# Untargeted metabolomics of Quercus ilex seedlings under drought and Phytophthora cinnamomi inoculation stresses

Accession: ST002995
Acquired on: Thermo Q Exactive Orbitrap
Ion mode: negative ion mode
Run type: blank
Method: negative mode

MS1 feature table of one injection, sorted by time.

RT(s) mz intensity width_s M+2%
571 470.8826 1.7e5 6 -
572 113.5587 3.5e5 3 -
572 91.0036 3.4e6 8 -
572 271.1913 1.6e5 3 -
572 112.9819 3.3e6 14 -
572 112.9896 2.7e6 10 -
572 99.9256 1.0e6 15 -
572 274.8856 2.5e5 85 -
573 507.8754 1.5e5 8 -
573 100.9300 1.8e5 3 -
574 102.9567 1.4e6 2 -
574 112.4171 4.7e5 2 -
574 96.9724 1.6e5 4 -
574 240.9431 1.6e5 54 -
575 277.1442 4.1e5 3 -
576 144.9233 3.0e6 4 -
576 113.9847 1.6e5 9 -
576 112.4184 1.0e6 2 -
576 705.3276 6.5e5 2 -
576 773.3155 2.2e5 2 -
576 791.2728 1.8e5 2 -
577 313.2383 1.5e6 3 -
577 112.4207 3.2e5 2 -
577 381.2255 2.8e5 3 -
578 91.0036 3.4e6 6 -
578 221.1545 2.5e6 2 -
579 295.1371 2.3e5 4 -
579 478.8475 2.0e5 62 -
579 571.2903 1.8e5 2 -
579 166.9241 2.2e5 172 -
580 112.4188 1.2e6 4 -
580 113.5564 1.2e6 4 -
580 238.9315 6.4e5 181 -
580 118.9266 6.3e5 15 -
580 315.2538 5.6e5 3 -
580 174.9480 1.6e5 12 -
582 338.8930 1.7e5 38 -
582 99.9257 1.0e6 13 -
582 699.2778 1.9e5 3 -
582 215.1650 1.5e5 2 -
